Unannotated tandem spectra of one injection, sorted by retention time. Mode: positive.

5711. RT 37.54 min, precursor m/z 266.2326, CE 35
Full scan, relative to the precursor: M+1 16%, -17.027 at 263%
* 249.071 : 100
* 251.062 : 10
* 224.262 : 4
* 178.213 : 3
* 220.193 : 3
* 238.161 : 3
* 208.201 : 2
* 225.002 : 2
* 222.211 : 2
* 194.002 : 2
* 250.148 : 2
* 235.162 : 2
* 253.072 : 1
* 132.149 : 1

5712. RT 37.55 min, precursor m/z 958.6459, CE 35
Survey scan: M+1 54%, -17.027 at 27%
* 940.420 : 100
* 818.080 : 25
* 795.704 : 25
* 599.953 : 24
* 796.495 : 22
* 938.913 : 21
* 834.368 : 21
* 909.910 : 10
* 802.465 : 10
* 914.682 : 8
* 617.348 : 8

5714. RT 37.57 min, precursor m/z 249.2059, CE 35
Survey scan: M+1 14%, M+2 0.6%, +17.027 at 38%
* 172.958 : 100
* 114.901 : 31
* 117.148 : 10
* 175.100 : 7
* 231.085 : 6
* 207.028 : 3
* 174.125 : 2
* 133.019 : 2
* 209.053 : 1

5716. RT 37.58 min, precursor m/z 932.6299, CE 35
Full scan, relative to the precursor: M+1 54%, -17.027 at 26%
* 655.454 : 100
* 313.356 : 94
* 681.471 : 72
* 493.430 : 52
* 591.289 : 47
* 734.012 : 44
* 896.418 : 38
* 777.404 : 30
* 842.323 : 30
* 475.161 : 27
* 886.073 : 26
* 824.649 : 23
* 647.313 : 14
* 573.568 : 11

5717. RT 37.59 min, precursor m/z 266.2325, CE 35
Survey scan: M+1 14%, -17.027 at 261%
* 249.105 : 100
* 251.005 : 14
* 225.117 : 7
* 222.146 : 4
* 123.137 : 4
* 224.183 : 3
* 206.099 : 3
* 220.091 : 3
* 197.991 : 2
* 109.003 : 2
* 238.110 : 2
* 223.222 : 2
* 221.265 : 2
* 239.925 : 2

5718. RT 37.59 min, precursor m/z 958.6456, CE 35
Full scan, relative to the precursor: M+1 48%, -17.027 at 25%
* 922.047 : 100
* 761.200 : 77
* 940.280 : 71
* 780.093 : 70
* 616.718 : 62
* 617.556 : 47
* 456.453 : 42
* 915.115 : 39
* 853.124 : 29
* 787.375 : 24
* 674.799 : 23
* 783.733 : 21
* 782.496 : 19

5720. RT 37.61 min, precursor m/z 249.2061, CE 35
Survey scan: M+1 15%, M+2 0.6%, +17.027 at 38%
* 172.956 : 100
* 114.997 : 25
* 231.140 : 6
* 101.033 : 6
* 174.981 : 6
* 207.004 : 4
* 174.223 : 2
* 133.035 : 1
* 135.069 : 1
* 191.117 : 1
* 187.099 : 1

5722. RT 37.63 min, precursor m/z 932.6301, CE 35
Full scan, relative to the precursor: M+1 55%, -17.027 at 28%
* 573.231 : 100
* 591.132 : 74
* 591.832 : 67
* 335.299 : 52
* 887.513 : 43
* 735.145 : 41
* 573.839 : 37
* 885.123 : 37
* 459.342 : 29
* 681.722 : 20
* 913.521 : 19
* 313.345 : 17
* 755.081 : 16
* 527.644 : 13

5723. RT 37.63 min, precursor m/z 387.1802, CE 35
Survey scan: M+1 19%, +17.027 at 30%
* 280.995 : 100
* 263.056 : 51
* 126.991 : 31
* 369.175 : 30
* 119.092 : 23
* 265.168 : 21
* 233.126 : 19
* 245.178 : 14
* 368.220 : 11
* 145.141 : 11
* 135.124 : 10
* 137.138 : 8
* 341.142 : 6
* 355.002 : 6

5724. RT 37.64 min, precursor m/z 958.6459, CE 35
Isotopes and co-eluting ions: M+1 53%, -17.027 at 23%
* 702.197 : 100
* 773.938 : 79
* 667.568 : 76
* 753.237 : 75
* 827.059 : 58
* 929.982 : 51
* 798.727 : 50
* 621.333 : 50
* 629.103 : 33
* 525.524 : 32
* 317.271 : 25
* 940.182 : 22
* 327.298 : 21
* 617.273 : 15

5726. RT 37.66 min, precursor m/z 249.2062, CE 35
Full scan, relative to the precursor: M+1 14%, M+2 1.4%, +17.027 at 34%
* 172.961 : 100
* 115.139 : 22
* 117.144 : 9
* 230.988 : 6
* 175.030 : 5
* 101.063 : 5
* 207.046 : 2
* 191.195 : 1
* 133.144 : 1

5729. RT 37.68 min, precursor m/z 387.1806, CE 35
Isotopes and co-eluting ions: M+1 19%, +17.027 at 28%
* 281.104 : 100
* 263.048 : 66
* 369.225 : 40
* 265.091 : 34
* 127.110 : 34
* 368.391 : 19
* 137.003 : 16
* 135.169 : 14
* 233.045 : 12
* 145.012 : 11
* 245.225 : 10
* 337.246 : 10
* 341.211 : 9
* 338.313 : 8

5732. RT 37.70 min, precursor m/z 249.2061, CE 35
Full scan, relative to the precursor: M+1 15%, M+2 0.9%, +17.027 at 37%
* 173.112 : 100
* 114.919 : 42
* 174.874 : 11
* 231.102 : 10
* 101.068 : 6
* 206.991 : 4
* 132.988 : 3
* 190.979 : 2
* 113.112 : 1
* 95.125 : 1
* 135.145 : 1

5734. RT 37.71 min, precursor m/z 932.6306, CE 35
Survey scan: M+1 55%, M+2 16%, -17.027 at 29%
* 313.361 : 100
* 591.644 : 93
* 655.595 : 86
* 888.571 : 76
* 573.057 : 66
* 771.666 : 40
* 707.299 : 38
* 681.580 : 35
* 721.544 : 33
* 305.298 : 27
* 415.242 : 22
* 534.493 : 21
* 817.614 : 20
* 335.394 : 20

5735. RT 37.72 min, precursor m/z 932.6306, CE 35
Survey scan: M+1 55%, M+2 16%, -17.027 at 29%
* 591.311 : 100
* 592.226 : 45
* 681.256 : 44
* 313.182 : 42
* 682.051 : 41
* 655.559 : 40
* 888.401 : 33
* 573.538 : 32
* 913.379 : 30
* 421.424 : 28
* 335.250 : 27
* 694.682 : 26
* 453.459 : 22
* 574.434 : 21

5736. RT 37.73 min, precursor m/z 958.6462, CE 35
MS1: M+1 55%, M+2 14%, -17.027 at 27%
* 617.477 : 100
* 940.098 : 82
* 602.300 : 68
* 658.336 : 61
* 612.397 : 59
* 738.827 : 48
* 856.434 : 47
* 335.182 : 33
* 914.425 : 31
* 439.253 : 30
* 755.882 : 23
* 796.528 : 12

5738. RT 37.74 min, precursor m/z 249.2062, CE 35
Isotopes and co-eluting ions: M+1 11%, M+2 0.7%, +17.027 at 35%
* 173.004 : 100
* 114.913 : 33
* 101.015 : 5
* 231.125 : 5
* 175.022 : 5
* 207.059 : 3
* 190.837 : 2
* 133.076 : 1
* 174.120 : 1
* 209.039 : 1
* 193.195 : 1

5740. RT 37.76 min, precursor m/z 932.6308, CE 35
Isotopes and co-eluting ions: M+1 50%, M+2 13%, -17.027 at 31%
* 591.427 : 100
* 313.375 : 97
* 655.118 : 62
* 791.591 : 53
* 573.336 : 41
* 830.648 : 41
* 661.314 : 40
* 792.265 : 39
* 896.276 : 29
* 475.475 : 24
* 681.468 : 19
* 914.441 : 18
* 637.681 : 13
* 335.417 : 13

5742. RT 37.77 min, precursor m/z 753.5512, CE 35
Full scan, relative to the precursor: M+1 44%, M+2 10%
* 735.317 : 100
* 675.253 : 27
* 587.311 : 25
* 405.375 : 25
* 560.988 : 23
* 605.420 : 22
* 663.082 : 22
* 627.305 : 21
* 717.746 : 21
* 716.916 : 20
* 423.470 : 20
* 507.306 : 18
* 637.320 : 18
* 590.913 : 18

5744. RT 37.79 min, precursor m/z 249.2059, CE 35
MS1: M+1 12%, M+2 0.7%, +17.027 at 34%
* 173.127 : 100
* 117.034 : 14
* 230.873 : 11
* 175.055 : 6
* 207.082 : 4
* 191.141 : 2
* 208.182 : 1
* 135.161 : 1
* 113.067 : 1

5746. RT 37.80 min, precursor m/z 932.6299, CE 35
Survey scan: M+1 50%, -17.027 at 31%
* 591.384 : 100
* 335.284 : 91
* 573.576 : 64
* 842.819 : 56
* 681.761 : 34
* 914.259 : 31
* 898.455 : 28
* 463.244 : 23
* 844.339 : 22
* 717.204 : 19
* 735.043 : 18
* 623.172 : 18
* 693.166 : 17
* 753.878 : 16

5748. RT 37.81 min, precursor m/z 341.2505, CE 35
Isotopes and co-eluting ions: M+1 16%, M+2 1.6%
* 323.267 : 100
* 305.246 : 3
* 217.193 : 2
* 161.116 : 2
* 231.156 : 2
* 245.241 : 2
* 147.125 : 2
* 187.185 : 1
* 299.254 : 1
* 295.329 : 1
* 205.044 : 1
* 189.220 : 1
* 203.233 : 1

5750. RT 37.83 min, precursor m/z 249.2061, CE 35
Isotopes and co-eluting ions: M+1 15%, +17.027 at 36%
* 172.988 : 100
* 114.961 : 27
* 117.062 : 10
* 230.989 : 6
* 100.995 : 6
* 175.108 : 5
* 207.083 : 4
* 191.026 : 3
* 228.234 : 2
* 230.176 : 2
* 209.149 : 1
* 133.111 : 1

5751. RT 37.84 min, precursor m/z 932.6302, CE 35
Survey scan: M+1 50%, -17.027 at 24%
* 914.530 : 100
* 573.759 : 96
* 591.561 : 61
* 654.586 : 60
* 802.241 : 45
* 795.642 : 27
* 753.284 : 21
* 590.610 : 20
* 652.397 : 19
* 886.839 : 18
* 681.261 : 17
* 619.350 : 17
* 655.547 : 17
* 899.845 : 16

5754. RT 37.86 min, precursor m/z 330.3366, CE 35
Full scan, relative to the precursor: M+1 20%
* 312.346 : 100
* 286.333 : 5
* 313.287 : 2
* 281.109 : 1
* 267.206 : 1

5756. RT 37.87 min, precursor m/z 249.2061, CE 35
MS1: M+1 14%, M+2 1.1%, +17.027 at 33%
* 172.990 : 100
* 114.974 : 26
* 117.112 : 10
* 231.164 : 5
* 175.115 : 4
* 174.184 : 3
* 207.156 : 3
* 190.954 : 3
* 135.092 : 1
* 227.870 : 1

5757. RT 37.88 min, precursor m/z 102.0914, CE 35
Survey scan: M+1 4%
* 102.088 : 100
* 83.928 : 40
* 89.064 : 27
* 98.856 : 12

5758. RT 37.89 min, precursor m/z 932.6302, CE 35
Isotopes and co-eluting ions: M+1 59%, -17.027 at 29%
* 591.187 : 100
* 573.261 : 33
* 335.206 : 27
* 914.032 : 23
* 860.152 : 22
* 855.324 : 15
* 735.424 : 13
* 842.797 : 12
* 655.480 : 9
* 679.471 : 9
* 479.427 : 8
* 381.383 : 8
* 786.586 : 8
* 652.156 : 7

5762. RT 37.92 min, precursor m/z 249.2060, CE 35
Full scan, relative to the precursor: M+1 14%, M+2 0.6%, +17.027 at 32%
* 173.069 : 100
* 114.925 : 33
* 101.021 : 7
* 231.000 : 7
* 175.042 : 7
* 207.068 : 4
* 174.059 : 3
* 191.201 : 3
* 209.116 : 2
* 230.007 : 1
* 135.080 : 1
* 95.128 : 1
* 97.092 : 1
* 203.219 : 1

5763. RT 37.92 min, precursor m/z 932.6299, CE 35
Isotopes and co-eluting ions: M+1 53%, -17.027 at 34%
* 591.216 : 100
* 655.231 : 34
* 573.556 : 33
* 912.515 : 26
* 310.751 : 24
* 335.140 : 21
* 802.280 : 19
* 692.864 : 15
* 752.346 : 15
* 828.445 : 13
* 499.695 : 12
* 482.060 : 10
* 913.746 : 10
* 900.368 : 7

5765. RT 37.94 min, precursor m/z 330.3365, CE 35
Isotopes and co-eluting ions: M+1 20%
* 312.371 : 100
* 281.136 : 2
* 268.275 : 2
* 299.054 : 2
* 298.243 : 1

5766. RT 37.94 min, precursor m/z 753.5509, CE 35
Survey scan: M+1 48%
* 735.472 : 100
* 699.488 : 36
* 717.334 : 34
* 313.327 : 29
* 515.357 : 27
* 653.361 : 27
* 715.116 : 27
* 599.445 : 27
* 496.144 : 22
* 617.340 : 16
* 573.823 : 16
* 637.448 : 15
* 675.528 : 14
* 698.243 : 14

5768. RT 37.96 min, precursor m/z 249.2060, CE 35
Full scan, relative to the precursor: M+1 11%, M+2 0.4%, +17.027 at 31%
* 172.990 : 100
* 114.919 : 31
* 174.984 : 7
* 231.033 : 6
* 191.044 : 4
* 207.109 : 2
* 173.977 : 2
* 209.144 : 1
* 232.005 : 1
* 133.120 : 1

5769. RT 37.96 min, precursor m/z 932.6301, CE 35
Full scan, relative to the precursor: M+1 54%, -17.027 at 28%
* 590.754 : 100
* 681.323 : 80
* 573.512 : 76
* 655.398 : 74
* 698.413 : 48
* 815.530 : 47
* 914.038 : 46
* 591.395 : 45
* 681.942 : 38
* 763.125 : 36
* 623.290 : 31
* 883.706 : 26
* 886.548 : 14
* 913.358 : 14

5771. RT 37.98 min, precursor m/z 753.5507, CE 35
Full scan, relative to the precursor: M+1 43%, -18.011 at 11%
* 735.379 : 100
* 717.253 : 57
* 699.557 : 34
* 601.248 : 34
* 591.384 : 30
* 709.282 : 26
* 631.359 : 25
* 401.362 : 25
* 658.475 : 24
* 650.807 : 23
* 459.314 : 18
* 257.008 : 17
* 734.596 : 16
* 625.235 : 15

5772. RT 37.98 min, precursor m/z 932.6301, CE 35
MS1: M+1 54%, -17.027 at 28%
* 591.394 : 100
* 656.380 : 96
* 655.488 : 93
* 592.304 : 83
* 335.417 : 79
* 681.158 : 74
* 681.815 : 65
* 574.480 : 44
* 593.050 : 43
* 886.751 : 39
* 745.390 : 36
* 626.466 : 32
* 398.423 : 28
* 861.975 : 27

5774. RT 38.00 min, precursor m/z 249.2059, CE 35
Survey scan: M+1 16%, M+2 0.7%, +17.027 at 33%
* 173.133 : 100
* 114.939 : 39
* 231.054 : 7
* 175.138 : 5
* 207.048 : 4
* 191.229 : 3
* 133.085 : 2
* 230.268 : 2
* 159.046 : 1
* 135.151 : 1

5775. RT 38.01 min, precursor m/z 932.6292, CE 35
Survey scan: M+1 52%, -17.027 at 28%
* 591.497 : 100
* 634.313 : 37
* 313.141 : 33
* 623.375 : 31
* 655.636 : 31
* 736.062 : 30
* 550.494 : 26
* 883.423 : 24
* 771.543 : 18
* 481.827 : 18
* 646.059 : 15
* 859.245 : 15
* 335.199 : 14
* 573.780 : 14

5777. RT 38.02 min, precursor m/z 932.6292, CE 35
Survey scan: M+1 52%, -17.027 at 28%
* 591.383 : 100
* 770.422 : 37
* 655.487 : 30
* 681.471 : 29
* 735.310 : 28
* 573.365 : 26
* 915.614 : 25
* 870.749 : 24
* 574.649 : 20
* 797.322 : 15
* 715.435 : 15
* 656.393 : 15
* 752.757 : 13
* 868.943 : 13

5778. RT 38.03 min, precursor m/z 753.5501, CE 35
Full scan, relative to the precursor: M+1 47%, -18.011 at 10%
* 735.467 : 100
* 733.472 : 30
* 717.172 : 28
* 655.688 : 22
* 652.815 : 17
* 497.307 : 15
* 651.773 : 14
* 363.257 : 13
* 711.073 : 11
* 696.390 : 10
* 690.079 : 10
* 407.095 : 10
* 591.528 : 9
* 675.492 : 9

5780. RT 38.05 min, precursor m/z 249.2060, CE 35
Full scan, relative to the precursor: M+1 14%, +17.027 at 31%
* 172.994 : 100
* 114.911 : 31
* 117.032 : 10
* 174.929 : 6
* 101.026 : 5
* 231.071 : 5
* 190.976 : 4
* 207.187 : 2
* 135.156 : 1
* 133.010 : 1
* 173.907 : 1

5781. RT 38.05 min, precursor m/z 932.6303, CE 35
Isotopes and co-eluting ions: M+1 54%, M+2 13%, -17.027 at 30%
* 335.130 : 100
* 914.272 : 75
* 625.265 : 66
* 888.359 : 57
* 655.403 : 56
* 915.082 : 55
* 573.222 : 48
* 681.471 : 39
* 364.987 : 35
* 912.910 : 30
* 636.322 : 22
* 844.518 : 21
* 825.733 : 21
* 401.255 : 18

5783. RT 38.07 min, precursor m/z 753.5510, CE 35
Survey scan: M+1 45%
* 735.128 : 100
* 716.903 : 91
* 718.619 : 45
* 708.627 : 42
* 514.893 : 36
* 657.339 : 35
* 396.944 : 33
* 709.468 : 31
* 455.494 : 30
* 591.131 : 29
* 717.564 : 24
* 707.310 : 22
* 499.521 : 22
* 446.067 : 21

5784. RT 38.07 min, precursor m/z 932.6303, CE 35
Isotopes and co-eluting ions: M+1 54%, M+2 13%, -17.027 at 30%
* 681.318 : 100
* 655.533 : 73
* 574.528 : 68
* 591.300 : 66
* 592.526 : 59
* 916.666 : 45
* 897.846 : 41
* 771.135 : 35
* 458.528 : 35
* 536.433 : 34
* 788.379 : 30
* 753.138 : 24
* 676.473 : 23
* 405.108 : 22

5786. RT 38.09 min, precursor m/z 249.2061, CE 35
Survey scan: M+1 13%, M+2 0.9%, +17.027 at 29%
* 173.089 : 100
* 115.071 : 30
* 231.043 : 6
* 190.984 : 6
* 175.060 : 6
* 207.129 : 5
* 133.066 : 2
* 174.188 : 1
* 97.072 : 1
* 135.128 : 1
* 187.208 : 1

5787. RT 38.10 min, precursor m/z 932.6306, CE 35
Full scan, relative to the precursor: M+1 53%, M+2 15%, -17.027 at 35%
* 573.461 : 100
* 591.249 : 67
* 313.371 : 58
* 913.487 : 39
* 734.929 : 39
* 681.559 : 38
* 618.357 : 32
* 735.921 : 30
* 519.680 : 23
* 405.091 : 20
* 572.239 : 19
* 675.764 : 17
* 623.447 : 17
* 621.447 : 16

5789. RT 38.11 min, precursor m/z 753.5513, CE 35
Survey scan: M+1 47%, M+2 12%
* 735.216 : 100
* 733.039 : 29
* 712.007 : 27
* 313.226 : 22
* 717.389 : 18
* 680.138 : 17
* 699.635 : 15
* 577.357 : 13
* 652.630 : 12
* 387.451 : 12
* 689.000 : 12
* 479.376 : 11
* 531.032 : 10
* 692.091 : 10

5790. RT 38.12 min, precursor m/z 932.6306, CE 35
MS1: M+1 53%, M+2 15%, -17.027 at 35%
* 655.545 : 100
* 681.314 : 48
* 590.811 : 33
* 592.076 : 24
* 886.888 : 18
* 423.294 : 17
* 574.328 : 11
* 313.697 : 10
* 335.393 : 9
* 785.086 : 9
* 305.273 : 8
* 682.539 : 8
* 786.421 : 7
* 414.371 : 7

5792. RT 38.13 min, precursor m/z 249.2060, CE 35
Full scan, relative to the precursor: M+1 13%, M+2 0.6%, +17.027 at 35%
* 173.108 : 100
* 114.995 : 36
* 231.145 : 9
* 101.050 : 7
* 206.971 : 6
* 175.100 : 5
* 191.241 : 4
* 230.194 : 3
* 227.779 : 2
* 174.183 : 2
* 226.949 : 2
* 133.091 : 2
* 208.078 : 2
* 193.147 : 1

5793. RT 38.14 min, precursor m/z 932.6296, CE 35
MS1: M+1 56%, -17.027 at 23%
* 655.492 : 100
* 573.570 : 93
* 681.258 : 63
* 591.301 : 48
* 653.596 : 37
* 839.443 : 36
* 623.563 : 28
* 735.557 : 22
* 455.279 : 21
* 868.004 : 20
* 335.016 : 18
* 725.297 : 18
* 817.302 : 16
* 790.087 : 16

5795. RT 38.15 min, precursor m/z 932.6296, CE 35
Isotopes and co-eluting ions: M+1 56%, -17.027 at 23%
* 655.338 : 100
* 681.416 : 40
* 591.353 : 23
* 735.469 : 23
* 827.942 : 19
* 761.084 : 16
* 682.434 : 12
* 844.968 : 10
* 640.285 : 10
* 656.500 : 9
* 712.152 : 9
* 561.672 : 8
* 699.148 : 8
* 771.595 : 6

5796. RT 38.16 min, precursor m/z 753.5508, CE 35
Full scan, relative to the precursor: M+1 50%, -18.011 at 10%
* 735.486 : 100
* 734.126 : 63
* 675.257 : 51
* 591.222 : 44
* 734.882 : 40
* 655.089 : 32
* 650.937 : 29
* 367.250 : 24
* 681.331 : 19
* 736.297 : 19
* 657.408 : 18
* 717.206 : 17
* 619.306 : 16
* 573.072 : 14

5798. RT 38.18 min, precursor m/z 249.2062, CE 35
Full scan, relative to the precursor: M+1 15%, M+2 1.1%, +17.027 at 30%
* 172.986 : 100
* 114.901 : 29
* 231.013 : 7
* 174.872 : 6
* 101.017 : 4
* 207.108 : 4
* 190.998 : 4
* 174.065 : 2
* 230.004 : 2
* 208.145 : 1
* 133.004 : 1
* 209.064 : 1

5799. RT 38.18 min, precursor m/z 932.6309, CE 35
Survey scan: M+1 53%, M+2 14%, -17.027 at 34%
* 573.448 : 100
* 591.002 : 49
* 681.480 : 40
* 335.353 : 33
* 655.195 : 32
* 591.620 : 29
* 313.266 : 21
* 848.649 : 17
* 855.433 : 12
* 333.355 : 11
* 713.747 : 9
* 895.824 : 8
* 717.211 : 8
* 608.149 : 8

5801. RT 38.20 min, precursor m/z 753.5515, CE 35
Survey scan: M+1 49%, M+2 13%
* 735.143 : 100
* 699.462 : 93
* 675.371 : 82
* 649.124 : 75
* 663.037 : 72
* 709.336 : 61
* 688.734 : 60
* 540.194 : 38
* 577.518 : 35
* 734.421 : 33
* 700.300 : 33
* 735.748 : 30
* 361.918 : 30
* 291.248 : 29

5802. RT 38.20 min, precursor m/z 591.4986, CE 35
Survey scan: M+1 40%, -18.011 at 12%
* 573.427 : 100
* 313.375 : 70
* 335.348 : 47
* 261.279 : 19
* 317.194 : 18
* 572.808 : 9
* 243.295 : 7
* 499.543 : 4
* 517.561 : 2
* 491.777 : 1
* 493.414 : 1
* 317.808 : 1
* 555.297 : 1
* 465.085 : 1

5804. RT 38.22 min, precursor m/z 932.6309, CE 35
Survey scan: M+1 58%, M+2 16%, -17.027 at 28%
* 591.210 : 100
* 573.425 : 37
* 335.243 : 22
* 313.379 : 20
* 735.282 : 5
* 317.250 : 2
* 589.434 : 2
* 588.459 : 2
* 681.598 : 2
* 587.421 : 2
* 717.525 : 2
* 753.146 : 1
* 261.304 : 1

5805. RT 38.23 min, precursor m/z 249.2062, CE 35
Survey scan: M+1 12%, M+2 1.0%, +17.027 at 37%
* 172.957 : 100
* 115.022 : 31
* 231.161 : 11
* 117.026 : 10
* 174.964 : 9
* 100.945 : 6
* 191.160 : 3
* 133.057 : 2
* 113.934 : 2
* 189.174 : 1
* 179.189 : 1
* 193.075 : 1
* 135.140 : 1
* 207.077 : 1

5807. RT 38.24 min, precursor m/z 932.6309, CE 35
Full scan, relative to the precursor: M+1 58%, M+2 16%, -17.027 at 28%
* 591.070 : 100
* 681.350 : 79
* 655.264 : 64
* 573.315 : 31
* 915.008 : 29
* 606.271 : 25
* 335.192 : 24
* 656.384 : 21
* 591.875 : 17
* 614.103 : 16
* 676.437 : 15
* 313.341 : 14
* 915.668 : 14
* 413.153 : 14

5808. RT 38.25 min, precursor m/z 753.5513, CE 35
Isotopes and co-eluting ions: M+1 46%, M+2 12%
* 735.379 : 100
* 675.721 : 26
* 423.454 : 13
* 657.678 : 12
* 351.244 : 11
* 475.769 : 9
* 717.670 : 9
* 681.497 : 9
* 696.450 : 8
* 736.177 : 8
* 640.557 : 8
* 714.808 : 7
* 589.357 : 7
* 624.033 : 7

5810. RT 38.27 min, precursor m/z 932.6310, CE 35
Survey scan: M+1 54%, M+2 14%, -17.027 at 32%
* 591.288 : 100
* 573.387 : 48
* 335.308 : 31
* 313.259 : 29
* 590.645 : 11
* 735.483 : 9
* 317.263 : 3
* 655.439 : 3
* 405.342 : 2
* 681.393 : 2
* 717.352 : 2
* 588.352 : 2
* 753.087 : 2
* 589.332 : 2

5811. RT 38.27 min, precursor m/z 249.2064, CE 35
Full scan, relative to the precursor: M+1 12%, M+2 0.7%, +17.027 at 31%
* 173.086 : 100
* 115.079 : 28
* 117.085 : 11
* 231.024 : 11
* 174.900 : 9
* 101.065 : 5
* 190.969 : 4
* 213.162 : 3
* 208.015 : 3
* 207.138 : 2
* 221.126 : 2
* 95.106 : 1
* 203.219 : 1
* 193.179 : 1

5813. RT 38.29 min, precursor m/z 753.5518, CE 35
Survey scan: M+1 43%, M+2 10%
* 735.129 : 100
* 675.157 : 50
* 736.244 : 44
* 699.204 : 39
* 711.408 : 37
* 573.092 : 33
* 717.322 : 33
* 313.167 : 32
* 657.384 : 29
* 368.738 : 26
* 612.476 : 24
* 729.224 : 21
* 583.190 : 18
* 405.440 : 18

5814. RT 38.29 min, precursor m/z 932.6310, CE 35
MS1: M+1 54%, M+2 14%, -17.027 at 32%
* 655.353 : 100
* 681.432 : 72
* 592.589 : 15
* 590.816 : 14
* 915.633 : 13
* 914.966 : 11
* 797.644 : 11
* 912.636 : 10
* 918.440 : 9
* 336.288 : 9
* 852.749 : 8
* 461.912 : 6
* 521.204 : 6
* 682.191 : 6

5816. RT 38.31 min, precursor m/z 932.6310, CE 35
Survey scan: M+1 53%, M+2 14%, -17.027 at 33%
* 591.366 : 100
* 573.404 : 46
* 313.311 : 26
* 335.301 : 24
* 590.696 : 14
* 735.445 : 8
* 589.454 : 5
* 655.359 : 3
* 317.386 : 3
* 913.271 : 3
* 753.217 : 2
* 681.418 : 2
* 752.475 : 2
* 588.399 : 2

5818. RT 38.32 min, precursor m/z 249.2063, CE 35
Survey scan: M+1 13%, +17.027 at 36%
* 173.104 : 100
* 115.113 : 25
* 231.191 : 14
* 117.118 : 12
* 101.029 : 8
* 174.954 : 6
* 207.108 : 3
* 220.843 : 3
* 191.112 : 2
* 203.225 : 2
* 137.103 : 2
* 123.148 : 2
* 207.931 : 2
* 157.204 : 1

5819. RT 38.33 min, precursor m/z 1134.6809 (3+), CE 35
* 797.237 : 100
* 825.741 : 78
* 988.316 : 69
* 1080.470 : 51
* 1023.859 : 51
* 753.430 : 49
* 1750.681 : 46
* 931.835 : 36
* 1424.397 : 36
* 1240.143 : 34
* 798.037 : 34
* 1650.533 : 34
* 1651.416 : 34
* 875.231 : 33

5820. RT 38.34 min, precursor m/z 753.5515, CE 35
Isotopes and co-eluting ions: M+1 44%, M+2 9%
* 735.118 : 100
* 675.282 : 41
* 661.694 : 39
* 522.464 : 23
* 335.398 : 23
* 313.377 : 21
* 699.383 : 20
* 694.994 : 19
* 331.079 : 19
* 587.290 : 19
* 445.265 : 19
* 568.354 : 17
* 549.148 : 17
* 652.556 : 17

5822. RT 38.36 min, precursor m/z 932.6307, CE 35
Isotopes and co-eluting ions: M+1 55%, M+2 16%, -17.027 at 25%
* 591.235 : 100
* 573.397 : 44
* 313.381 : 20
* 335.275 : 17
* 590.595 : 10
* 735.351 : 8
* 589.503 : 3
* 588.467 : 2
* 655.352 : 2
* 752.628 : 2
* 681.473 : 2
* 717.407 : 1
* 699.453 : 1
* 405.219 : 1

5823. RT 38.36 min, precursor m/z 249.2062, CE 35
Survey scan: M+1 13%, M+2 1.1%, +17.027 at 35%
* 173.012 : 100
* 115.056 : 28
* 231.129 : 17
* 117.029 : 14
* 175.081 : 7
* 101.035 : 5
* 203.141 : 4
* 191.184 : 3
* 207.099 : 3
* 208.000 : 3
* 157.149 : 2
* 234.272 : 2
* 189.042 : 2
* 95.064 : 2

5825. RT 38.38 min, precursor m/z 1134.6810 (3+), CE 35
* 797.226 : 100
* 1023.936 : 66
* 988.359 : 60
* 1080.455 : 60
* 825.843 : 59
* 1750.715 : 48
* 1240.314 : 47
* 1424.288 : 41
* 1806.546 : 41
* 1172.755 : 40
* 875.297 : 35
* 1749.502 : 34
* 1353.148 : 30
* 1807.643 : 30

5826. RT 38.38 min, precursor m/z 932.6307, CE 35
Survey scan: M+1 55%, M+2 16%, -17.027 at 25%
* 655.487 : 100
* 681.396 : 69
* 591.364 : 62
* 656.403 : 31
* 897.113 : 24
* 573.622 : 22
* 592.397 : 21
* 907.762 : 19
* 886.780 : 18
* 915.547 : 17
* 804.825 : 15
* 643.539 : 13
* 810.391 : 12
* 335.245 : 12

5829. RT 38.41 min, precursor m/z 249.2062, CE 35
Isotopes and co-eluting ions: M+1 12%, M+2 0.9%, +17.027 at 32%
* 172.954 : 100
* 114.978 : 29
* 231.032 : 15
* 116.956 : 13
* 101.079 : 4
* 191.061 : 4
* 207.110 : 3
* 221.252 : 2
* 208.103 : 2
* 112.941 : 1

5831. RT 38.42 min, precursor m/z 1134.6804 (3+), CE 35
* 797.614 : 100
* 796.980 : 97
* 753.640 : 66
* 1023.846 : 63
* 825.703 : 61
* 1749.598 : 46
* 1080.407 : 45
* 1650.420 : 43
* 875.430 : 38
* 1424.452 : 37
* 1806.407 : 37
* 931.626 : 36
* 1893.728 : 36
* 1240.325 : 36

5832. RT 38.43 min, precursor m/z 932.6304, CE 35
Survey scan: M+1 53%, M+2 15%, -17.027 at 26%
* 655.387 : 100
* 681.555 : 75
* 574.507 : 68
* 591.240 : 58
* 592.453 : 35
* 493.303 : 33
* 915.170 : 31
* 887.935 : 27
* 797.070 : 25
* 611.167 : 20
* 573.613 : 19
* 751.635 : 18
* 405.283 : 18
* 519.589 : 14

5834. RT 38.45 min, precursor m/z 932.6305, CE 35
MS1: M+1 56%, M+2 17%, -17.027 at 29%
* 591.235 : 100
* 573.387 : 38
* 335.305 : 22
* 313.268 : 21
* 735.249 : 7
* 589.535 : 3
* 587.581 : 2
* 588.596 : 2
* 753.013 : 2
* 655.525 : 2
* 317.295 : 2
* 681.518 : 1
* 699.350 : 1

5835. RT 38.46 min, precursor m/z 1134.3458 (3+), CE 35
* 797.151 : 100
* 1023.651 : 54
* 825.735 : 48
* 1806.379 : 37
* 753.602 : 37
* 1650.508 : 37
* 1749.630 : 36
* 988.177 : 35
* 931.783 : 32
* 1080.364 : 29
* 875.323 : 28
* 1353.383 : 27
* 1240.515 : 22
* 1115.853 : 21

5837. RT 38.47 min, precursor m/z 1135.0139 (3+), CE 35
* 797.259 : 100
* 988.470 : 45
* 798.129 : 44
* 753.720 : 40
* 1023.746 : 36
* 1650.555 : 30
* 1080.380 : 29
* 1807.441 : 28
* 825.725 : 28
* 826.506 : 28
* 1081.054 : 26
* 1749.593 : 25
* 931.828 : 25
* 1750.636 : 23

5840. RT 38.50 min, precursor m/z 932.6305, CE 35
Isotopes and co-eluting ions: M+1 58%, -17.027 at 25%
* 591.296 : 100
* 573.465 : 45
* 313.371 : 25
* 335.171 : 22
* 590.676 : 14
* 735.338 : 8
* 588.530 : 3
* 589.372 : 3
* 752.982 : 2
* 681.256 : 2
* 317.227 : 2
* 587.556 : 2
* 717.282 : 1
* 655.425 : 1

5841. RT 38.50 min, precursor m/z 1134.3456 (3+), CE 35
* 796.966 : 100
* 825.568 : 78
* 1080.193 : 62
* 1023.835 : 54
* 753.759 : 53
* 987.999 : 48
* 1172.525 : 47
* 1806.480 : 43
* 1056.517 : 42
* 1240.220 : 41
* 875.113 : 37
* 1424.216 : 37
* 1650.372 : 35
* 797.749 : 35

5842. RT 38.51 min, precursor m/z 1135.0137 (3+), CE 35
* 797.211 : 100
* 798.038 : 56
* 826.389 : 52
* 1024.352 : 43
* 988.366 : 38
* 825.637 : 31
* 753.743 : 30
* 1749.593 : 29
* 931.907 : 28
* 1080.771 : 27
* 1650.530 : 26
* 1651.610 : 25
* 1353.998 : 24
* 1806.932 : 24

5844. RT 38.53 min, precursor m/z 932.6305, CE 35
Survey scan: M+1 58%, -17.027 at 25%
* 655.365 : 100
* 591.288 : 59
* 681.438 : 35
* 573.580 : 31
* 574.615 : 26
* 493.236 : 19
* 771.552 : 18
* 682.329 : 10
* 393.388 : 9
* 592.645 : 8
* 684.141 : 7
* 653.866 : 6
* 916.003 : 6
* 589.334 : 6

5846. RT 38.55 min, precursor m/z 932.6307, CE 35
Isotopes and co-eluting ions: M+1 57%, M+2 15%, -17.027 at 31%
* 591.387 : 100
* 573.401 : 49
* 313.334 : 31
* 335.255 : 25
* 590.749 : 21
* 735.391 : 12
* 589.359 : 3
* 753.128 : 3
* 655.332 : 3
* 681.442 : 3
* 588.388 : 2
* 317.261 : 2
* 587.414 : 2
* 751.859 : 1

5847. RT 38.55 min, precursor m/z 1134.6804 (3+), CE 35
* 797.158 : 100
* 1080.319 : 39
* 931.825 : 39
* 988.311 : 38
* 1023.715 : 35
* 1806.751 : 34
* 825.553 : 34
* 1650.608 : 30
* 875.329 : 29
* 1749.539 : 27
* 1807.673 : 23
* 1173.011 : 22
* 1240.367 : 22
* 798.162 : 22

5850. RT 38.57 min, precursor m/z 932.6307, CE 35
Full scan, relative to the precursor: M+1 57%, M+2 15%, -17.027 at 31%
* 681.387 : 100
* 655.353 : 71
* 591.241 : 62
* 592.437 : 46
* 653.134 : 32
* 842.494 : 31
* 313.361 : 28
* 826.406 : 20
* 449.323 : 17
* 573.487 : 13
* 771.772 : 13
* 519.724 : 10
* 656.427 : 9
* 717.678 : 8

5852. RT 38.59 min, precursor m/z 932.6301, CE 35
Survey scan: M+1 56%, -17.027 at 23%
* 591.286 : 100
* 573.405 : 43
* 335.221 : 20
* 735.335 : 12
* 590.678 : 10
* 655.409 : 3
* 589.519 : 3
* 588.615 : 2
* 317.303 : 2
* 752.871 : 2
* 681.368 : 2
* 587.402 : 1
* 753.502 : 1
* 732.901 : 1

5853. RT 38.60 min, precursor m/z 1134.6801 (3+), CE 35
* 797.265 : 100
* 753.605 : 46
* 1080.533 : 43
* 988.306 : 43
* 931.801 : 41
* 825.787 : 39
* 1024.409 : 34
* 1806.702 : 29
* 1240.296 : 25
* 875.203 : 23
* 1650.537 : 23
* 1353.333 : 22
* 1172.964 : 21
* 1750.487 : 20

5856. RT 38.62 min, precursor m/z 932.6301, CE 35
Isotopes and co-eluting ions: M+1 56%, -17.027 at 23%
* 655.469 : 100
* 681.474 : 71
* 591.419 : 34
* 336.350 : 26
* 592.413 : 26
* 493.455 : 20
* 335.398 : 20
* 313.371 : 19
* 682.249 : 19
* 832.770 : 17
* 873.321 : 16
* 732.543 : 15
* 573.542 : 15
* 819.567 : 13

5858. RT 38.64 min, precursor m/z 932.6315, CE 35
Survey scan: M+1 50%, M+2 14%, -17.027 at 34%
* 591.274 : 100
* 573.403 : 39
* 313.211 : 25
* 335.352 : 24
* 590.672 : 15
* 735.232 : 7
* 589.544 : 4
* 588.447 : 3
* 317.328 : 3
* 753.060 : 3
* 655.327 : 2
* 587.450 : 2
* 717.501 : 1
* 699.149 : 1

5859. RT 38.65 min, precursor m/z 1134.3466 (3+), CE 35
* 797.204 : 100
* 1023.791 : 36
* 825.677 : 34
* 931.807 : 33
* 1806.421 : 33
* 1080.239 : 32
* 988.092 : 30
* 1650.467 : 29
* 753.496 : 27
* 1424.528 : 25
* 1749.552 : 25
* 1537.476 : 23
* 1240.403 : 21
* 1328.452 : 15

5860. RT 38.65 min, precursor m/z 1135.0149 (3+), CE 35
* 797.798 : 100
* 825.745 : 62
* 796.972 : 54
* 1080.611 : 54
* 753.723 : 53
* 1023.990 : 47
* 988.498 : 46
* 826.654 : 42
* 989.361 : 36
* 932.443 : 35
* 1651.697 : 33
* 1424.253 : 31
* 1806.666 : 30
* 875.537 : 30

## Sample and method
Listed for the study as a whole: Physcomitrium patens, blank sample
Mass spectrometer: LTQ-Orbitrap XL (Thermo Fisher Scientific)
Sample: strain: Gransden; tissue: gametophore; organism: Physcomitrium patens; treatment: 18O treatment
Dataset: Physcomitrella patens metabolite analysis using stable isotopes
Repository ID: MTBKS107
